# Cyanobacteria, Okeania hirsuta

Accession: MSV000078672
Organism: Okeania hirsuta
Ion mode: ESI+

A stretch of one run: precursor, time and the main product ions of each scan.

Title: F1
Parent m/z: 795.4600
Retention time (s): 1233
No.	mass	intensity (%)
1	469.3408	100
2	671.5323	73
3	567.3429	48
4	470.3130	43
5	566.3948	25
6	707.4872	19
7	349.1304	18
8	565.4141	14
9	777.4644	14
10	347.2094	9
11	670.9025	8
12	776.4015	6
13	348.2050	6
14	471.3080	5
15	642.3871	5
16	681.5476	4
17	736.5471	4
18	697.4839	3
19	633.5287	3
20	443.3468	3
21	737.5677	2
22	751.5098	2
23	568.2689	2
24	623.4763	2
25	548.3841	2
26	669.4567	2
27	759.6134	2

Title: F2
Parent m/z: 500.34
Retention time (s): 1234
No.	mass	intensity (%)
1	468.2363	100
2	467.1147	72
3	481.0679	15
4	463.4166	7
5	457.5066	7
6	477.0644	7
7	357.2817	6
8	486.2816	6
9	327.9854	6
10	248.9948	6
11	466.5027	5
12	482.2330	4
13	472.0856	4
14	352.4122	4
15	335.1858	4
16	380.2922	4
17	378.3068	4
18	407.3000	4
19	215.1773	3
20	469.4469	3
21	382.2883	3
22	254.2345	3
23	348.2820	3
24	240.9989	3
25	342.0381	3
26	455.4290	3
27	444.3662	2
28	392.3755	2

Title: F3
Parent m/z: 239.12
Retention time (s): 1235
No.	mass	intensity (%)
1	207.1750	100
2	165.1275	13
3	211.2115	7
4	133.1653	6
5	137.0949	6
6	197.0096	6
7	205.8389	6
8	193.0956	6
9	123.1452	5
10	179.1891	5
11	98.8514	4
12	169.1890	4
13	210.0708	3
14	156.9980	3
15	183.2068	3
16	111.0350	3
17	195.8099	3
18	81.0742	2
19	155.1813	2
20	113.0963	2
21	105.0915	2

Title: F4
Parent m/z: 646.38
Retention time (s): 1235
No.	mass	intensity (%)
1	627.3594	100
2	501.4150	83
3	628.1461	52
4	601.8707	25
5	472.4237	20
6	473.4372	19
7	471.7401	19
8	614.2848	18
9	609.4570	17
10	416.4641	16
11	564.2180	15
12	273.2806	14
13	502.2613	14
14	503.5082	14
15	203.2493	13
16	600.7727	12
17	415.2181	12
18	435.1834	11
19	464.3841	11
20	571.6416	11
21	399.1148	11
22	475.4308	10
23	560.0088	10
24	334.0039	9
25	347.3873	9
26	369.3155	9
27	390.1123	9
28	349.2537	9
29	455.9928	9
30	493.3322	9
31	629.1683	9
32	466.1649	9
33	631.1425	8
34	490.5329	8
35	308.0861	8
36	613.1733	8

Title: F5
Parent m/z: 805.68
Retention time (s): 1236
No.	mass	intensity (%)
1	527.2281	100
2	787.1971	44
3	511.3080	43
4	605.2874	36
5	495.2900	33
6	551.3445	29
7	535.2742	27
8	528.2336	19
9	578.6296	16
10	519.1858	12
11	512.5338	11
12	759.2985	10
13	577.6208	8
14	533.7058	7
15	579.6080	6
16	643.4209	6
17	565.9182	5
18	606.4210	5
19	510.2543	5
20	549.4788	4
21	772.4875	4
22	373.4578	4
23	536.4433	4
24	528.9647	4
25	520.3116	3
26	788.2512	3
27	496.2163	3
28	795.9583	3
29	746.6871	3
30	525.1497	3
31	725.5294	3
32	731.2260	3
33	593.2953	3
34	642.3992	2
35	509.3699	2
36	794.4585	2

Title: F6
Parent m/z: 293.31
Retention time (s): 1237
No.	mass	intensity (%)
1	275.2378	100
2	197.2108	22
3	223.0600	22
4	219.2553	17
5	264.7955	17
6	181.0835	14
7	194.9714	14
8	257.2115	13
9	283.7075	11
10	234.0466	11
11	94.0900	10
12	192.9559	9
13	109.0851	8
14	276.3340	8
15	237.1635	8
16	231.0470	7
17	251.1187	6
18	137.1562	6
19	260.1398	6
20	174.0066	6
21	183.1263	5
22	249.0819	5
23	238.1137	5
24	217.2077	5
25	205.1232	5
26	233.1525	5
27	106.9760	4
28	201.1415	4
29	177.1651	4
30	209.0639	4
31	149.0316	4
32	91.0839	4

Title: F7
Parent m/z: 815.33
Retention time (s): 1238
No.	mass	intensity (%)
1	796.5975	100
2	768.4591	90
3	797.5564	89
4	589.4717	71
5	653.2799	65
6	497.3893	42
7	559.3735	41
8	767.6747	40
9	727.3630	34
10	301.0055	34
11	469.3911	34
12	795.8888	27
13	642.3928	25
14	652.4206	23
15	588.4973	23
16	778.4692	23
17	769.6180	22
18	734.2250	20
19	697.4109	19
20	367.3366	18
21	555.8214	18
22	587.4033	17
23	643.6353	17
24	444.1941	16
25	557.3535	16
26	313.3456	15
27	569.4344	15
28	747.2141	15
29	627.6466	14
30	558.2372	14
31	723.1038	14
32	541.2042	13
33	333.1382	13
34	782.7473	13
35	586.4777	13
36	373.2849	13

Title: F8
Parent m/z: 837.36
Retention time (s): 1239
No.	mass	intensity (%)
1	611.3779	100
2	599.2832	28
3	819.5947	16
4	581.3018	16
5	579.2343	13
6	681.4097	13
7	373.3141	12
8	818.3490	8
9	663.5106	7
10	777.2228	6
11	791.5211	5
12	800.4182	5
13	711.4771	4
14	783.3080	4
15	497.5527	4
16	693.5872	4
17	696.2647	4
18	665.5238	4
19	782.2583	3
20	801.0361	3
21	798.6979	3
22	365.4009	3
23	582.2965	3
24	755.5359	3
25	371.3781	3
26	638.3523	2
27	664.3126	2
28	496.7021	2
29	583.3854	2
30	353.2366	2
31	595.5999	2
32	789.8792	2
33	526.3693	2

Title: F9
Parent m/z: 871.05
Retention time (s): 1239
No.	mass	intensity (%)
1	853.3528	100
2	555.3436	13
3	577.2675	12
4	645.5079	10
5	556.2394	8
6	615.2245	5
7	644.5254	5
8	835.3832	4
9	852.2146	4
10	561.4825	4
11	584.3426	3
12	497.4542	3
13	631.4415	3
14	834.5884	3
15	813.4207	3
16	632.3361	3
17	827.4847	3
18	810.8607	3
19	583.0905	2
20	797.5258	2
21	579.5205	2
22	614.5756	2
23	613.7186	2
24	660.8392	2
25	376.4219	2
26	833.5354	2

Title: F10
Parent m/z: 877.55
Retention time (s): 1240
No.	mass	intensity (%)
1	583.3041	100
2	621.2267	32
3	584.4418	23
4	622.3716	9
5	767.3580	4
6	329.0854	3

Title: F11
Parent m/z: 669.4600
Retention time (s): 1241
No.	mass	intensity (%)
1	469.2682	100
2	441.1471	48
3	496.3316	21
4	470.2116	7
5	414.2814	7
6	495.2807	7
7	413.2688	6
8	497.4217	4
9	632.4570	3
10	651.4399	2
11	285.3197	2

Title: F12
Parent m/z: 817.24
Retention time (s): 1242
No.	mass	intensity (%)
1	590.3108	100
2	589.3320	28
3	798.3472	23
4	591.3984	12
5	313.1202	10
6	560.1635	9
7	334.1535	9
8	572.5354	8
9	332.9830	6
10	799.3208	6
11	559.1849	5
12	314.1987	4
13	780.2706	4
14	540.2305	4
15	241.2975	4
16	538.6186	3
17	659.4332	3
18	762.3536	3
19	579.3594	3
20	351.2694	3
21	571.2738	3
22	539.4205	3
23	465.3262	3
24	588.1578	2
25	260.2469	2
26	771.0476	2
27	578.1172	2
28	728.5839	2
29	743.9824	2

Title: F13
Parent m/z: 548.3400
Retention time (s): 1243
No.	mass	intensity (%)
1	460.3447	100
2	488.1909	54
3	452.2780	53
4	489.4974	18
5	461.3329	17
6	446.3759	13
7	391.1389	12
8	424.3429	11
9	512.2699	8
10	453.1059	8
11	247.0518	7
12	506.3206	6
13	470.4360	5
14	530.3062	5
15	425.3513	5
16	474.5273	4
17	520.3564	4
18	392.2982	3
19	164.0174	3
20	529.2935	3
21	165.7947	3
22	484.4277	3
23	513.2517	3
24	507.3377	2
25	445.3265	2
26	503.3742	2
27	187.0662	2
28	447.4751	2
29	430.2090	2

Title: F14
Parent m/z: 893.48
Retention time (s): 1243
No.	mass	intensity (%)
1	583.3198	100
2	637.3856	37
3	806.3768	24
4	875.6395	22
5	584.2808	21
6	874.9384	11
7	805.6254	10
8	769.6266	7
9	599.2162	6
10	823.4200	5
11	755.5442	5
12	795.3551	5
13	638.3900	4
14	271.0110	4
15	725.7931	3
16	767.7024	3
17	857.3417	3
18	627.4059	2
19	821.6068	2
20	667.1567	2
21	766.1047	2
22	754.9053	2

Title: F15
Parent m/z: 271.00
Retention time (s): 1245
No.	mass	intensity (%)
1	147.1432	100
2	229.1880	47
3	253.2404	46
4	210.9960	31
5	155.0400	19
6	187.1409	14
7	215.1859	13
8	134.9816	12
9	133.0819	10
10	197.0111	10
11	255.2712	9
12	183.1455	9
13	240.2571	8
14	87.9200	8
15	186.0948	8
16	201.1045	8
17	109.0544	7
18	189.0585	7
19	159.1338	7
20	102.1046	6
21	148.8975	6
22	145.0467	6
23	168.9290	6
24	256.1513	6
25	252.1653	5
26	247.9360	5
27	243.2436	5
28	172.9571	5
29	242.0400	4
30	227.2596	4
31	84.8924	4
32	131.1048	4
33	143.1139	4
34	224.1583	4
35	163.1406	3
36	130.0357	3

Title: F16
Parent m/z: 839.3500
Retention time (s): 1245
No.	mass	intensity (%)
1	612.4510	100
2	611.6153	48
3	600.2139	29
4	580.1334	15
5	613.4897	15
6	599.1076	13
7	582.2649	12
8	583.3500	12
9	579.2260	10
10	581.1758	9
11	373.3016	6
12	601.3762	5
13	374.2890	5
14	820.4182	4

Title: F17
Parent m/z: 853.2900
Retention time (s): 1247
No.	mass	intensity (%)
1	627.3895	100
2	597.2981	38
3	577.2364	18
4	615.1788	18
5	583.3261	14
6	835.2112	11
7	667.5002	7
8	596.6589	6
9	587.4788	6
10	579.2561	6
11	795.4597	6
12	389.4364	4
13	315.0095	3
14	793.6282	3
15	585.4157	2
16	777.2234	2
17	582.6031	2

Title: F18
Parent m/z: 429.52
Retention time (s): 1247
No.	mass	intensity (%)
1	317.3015	100
2	301.0779	41
3	411.2426	40
4	188.9682	17
5	316.1468	17
6	382.9324	16
7	392.8255	12
8	398.2650	10
9	169.0721	9
10	275.3177	8
11	337.3508	8
12	347.1156	7
13	312.2939	7
14	299.1075	7
15	397.1862	6
16	261.2249	6
17	273.0713	6
18	292.8942	6
19	213.0729	6
20	346.3823	6
21	348.6881	5
22	221.1398	5
23	388.4416	5
24	138.8241	4
25	385.4003	4
26	412.2149	4
27	358.7544	4
28	420.9557	4
29	400.1977	4
30	320.6583	4
31	343.2892	4
32	384.4473	4
33	190.0802	4
34	232.9005	3
35	344.6676	3
36	341.2399	3

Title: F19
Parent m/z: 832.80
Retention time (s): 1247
No.	mass	intensity (%)
1	795.4763	100
2	796.4237	42
3	537.3767	34
4	536.4352	30
5	813.4744	26
6	606.3923	22
7	535.2883	21
8	605.2409	18
9	793.3947	17
10	587.1437	16
11	552.9594	13
12	814.5538	11
13	577.3765	9
14	583.1622	9
15	538.4349	9
16	576.4570	9
17	575.4711	8
18	588.6200	8
19	521.5706	8
20	797.4215	7
21	604.1818	7
22	539.3192	7
23	549.2672	7
24	815.3312	7
25	469.3243	7
26	275.0841	7
27	670.1609	6
28	794.4474	6
29	582.4639	6
30	714.2714	6
31	534.6802	6
32	788.4626	5
33	776.6702	5
34	786.7406	5
35	603.1373	5
36	581.4161	5

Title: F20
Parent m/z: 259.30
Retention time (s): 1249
No.	mass	intensity (%)
1	175.1372	100
2	241.2410	71
3	201.1054	40
4	185.1236	25
5	159.1200	21
6	215.0350	19
7	171.0871	17
8	161.0240	14
9	145.0298	14
10	118.9139	11
11	231.0646	11
12	203.1808	10
13	189.1782	10
14	255.9424	8
15	157.0911	8
16	217.1504	7
17	199.1024	7
18	109.0866	6
19	135.0647	6
20	82.9295	6
21	123.1078	6
22	147.0321	6
23	177.1688	5
24	121.0378	4
25	137.0773	4
26	95.0253	4
27	143.1331	4
28	244.1805	3
29	190.9270	3
30	105.0114	3
31	93.0658	2
32	178.1970	2
33	187.1839	2

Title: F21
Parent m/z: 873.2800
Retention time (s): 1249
No.	mass	intensity (%)
1	854.3134	100
2	855.5105	28
3	646.4768	21
4	813.3650	15
5	616.3101	8
6	755.5342	8
7	669.2954	8
8	617.2725	8
9	814.3733	7
10	647.4235	6
11	827.7616	6
12	837.4254	5
13	577.1569	5
14	579.2626	4
15	838.3937	4
16	615.6801	4
17	759.4657	4
18	598.3279	3
19	725.4909	3
20	659.4086	3
21	578.2372	3
22	497.2859	3
23	645.7704	3
24	708.5452	2
25	707.9277	2
26	815.8649	2
27	583.7086	2
28	812.6149	2
29	729.6161	2

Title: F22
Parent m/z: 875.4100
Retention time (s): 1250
No.	mass	intensity (%)
1	583.3346	100
2	619.3350	31
3	584.3856	16
4	620.3378	5
5	328.9612	4
6	856.4282	3
7	670.4828	2

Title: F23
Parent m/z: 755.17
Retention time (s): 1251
No.	mass	intensity (%)
1	718.4230	100
2	469.3490	98
3	583.3197	98
4	737.4108	77
5	736.3524	73
6	694.4338	50
7	719.4229	40
8	579.3995	37
9	584.4583	36
10	578.4615	34
11	682.7764	31
12	709.6528	31
13	527.4685	30
14	555.2953	28
15	716.8436	26
16	697.2375	26
17	710.6222	25
18	711.9081	24
19	696.2880	20
20	686.5269	19
21	554.3394	19
22	572.3907	17
23	547.6010	17
24	574.2644	16
25	496.7059	16
26	717.8040	15
27	424.1870	15
28	441.2771	15
29	669.7998	15
30	304.9998	14
31	674.0184	14
32	517.5414	14
33	497.3463	13
34	417.2207	13
35	286.8622	13
36	722.2198	13

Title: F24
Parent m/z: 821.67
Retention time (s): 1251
No.	mass	intensity (%)
1	733.5009	100
2	697.3722	78
3	495.3820	57
4	567.4061	33
5	496.4344	21
6	734.5748	16
7	349.2774	12
8	698.6247	12
9	803.8456	12
10	566.2782	7
11	568.4626	7
12	594.6925	6
13	802.6541	5
14	443.3127	5
15	565.2143	5
16	479.3477	4
17	511.3818	4
18	785.5563	3
19	659.4316	3
20	593.5170	3
21	469.2707	3
22	691.5248	3
23	595.4385	3
24	647.9841	3
25	649.6754	3
26	526.2650	3
27	777.4402	3
28	737.4159	2
29	592.2971	2
30	551.2326	2
31	509.4905	2
32	520.6163	2

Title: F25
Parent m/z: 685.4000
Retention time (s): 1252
No.	mass	intensity (%)
1	469.4341	100
2	667.4786	94
3	611.5464	84
4	497.3554	73
5	541.3657	52
6	385.2579	47
7	300.9642	41
8	373.2506	34
9	527.9852	33
10	457.2578	26
11	668.4177	26
12	395.2090	24
13	666.5466	23
14	349.1429	18
15	641.4143	17
16	429.3770	17
17	433.5138	15
18	498.4730	15
19	555.3215	14
20	359.8685	13
21	427.7791	12
22	444.0835	11
23	597.4602	11
24	479.2650	10
25	625.5736	10
26	602.1427	9
27	413.4163	9
28	588.2576	8
29	499.2892	8
30	655.1553	8
31	569.4743	7
32	485.3484	7
33	610.6316	7
34	486.1807	7
35	441.3249	6
36	647.7390	6

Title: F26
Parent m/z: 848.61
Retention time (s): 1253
No.	mass	intensity (%)
1	569.4163	100
2	570.3237	34
3	811.3938	28
4	519.3057	23
5	583.4218	21
6	723.5803	20
7	801.3312	20
8	829.4027	15
9	567.2056	14
10	568.6925	14
11	591.1250	14
12	830.3589	13
13	520.4291	12
14	584.4099	11
15	521.2772	11
16	802.4285	10
17	812.4827	10
18	351.2135	10
19	585.2963	8
20	809.4756	8
21	621.2887	6
22	592.2896	6
23	349.3391	5
24	687.5620	5
25	571.2406	5
26	675.6904	5
27	685.5547	5
28	553.4448	4
29	551.3702	4
30	695.8917	4
31	739.4668	4
32	831.6249	4
33	672.8710	3
34	667.3804	3
35	577.3351	3
36	286.3398	3

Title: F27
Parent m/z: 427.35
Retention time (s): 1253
No.	mass	intensity (%)
1	315.0473	100
2	301.0600	36
3	166.9633	21
4	188.9037	15

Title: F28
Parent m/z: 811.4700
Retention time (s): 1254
No.	mass	intensity (%)
1	793.3528	100
2	641.3719	80
3	765.4932	78
4	709.5361	52
5	736.4027	51
6	469.3721	48
7	735.3527	46
8	651.5626	43
9	669.3564	30
10	583.3346	30
11	555.4749	27
12	707.6509	26
13	541.3368	21
14	764.4921	19
15	301.1467	18
16	725.3646	18
17	653.3461	17
18	497.2994	15
19	611.5059	13
20	470.4144	13
21	708.8994	12
22	365.1430	12
23	753.6483	10
24	582.5259	10
25	385.1731	9
26	794.1949	9
27	697.3759	9
28	696.1890	8
29	612.4111	8
30	642.1724	7
31	528.1224	7
32	685.4866	7
33	373.1777	7
34	747.7590	7
35	597.4773	7
36	723.3794	6

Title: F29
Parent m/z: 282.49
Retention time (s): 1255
No.	mass	intensity (%)
1	87.9892	100
2	184.1989	71
3	177.1344	65
4	198.1893	60
5	212.2227	51
6	170.1783	51
7	226.2182	34
8	156.0237	27
9	195.0537	17
10	121.0663	16
11	135.1662	10
12	240.1971	9
13	95.1068	8
14	106.9286	7
15	149.1531	6
16	247.2242	5
17	110.9109	5
18	109.1143	5
19	96.9080	5
20	264.1901	4
21	142.0485	3
22	114.0413	3
23	123.0238	3
24	265.3090	2
25	139.1086	2
26	85.0185	2

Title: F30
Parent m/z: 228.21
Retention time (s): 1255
No.	mass	intensity (%)
1	192.9911	100
2	211.1856	62
3	175.1777	56
4	109.0094	5
5	97.0484	4
6	151.1410	4
7	95.0203	4
8	133.0511	3
9	147.0838	3
10	128.8422	3
11	135.0390	2
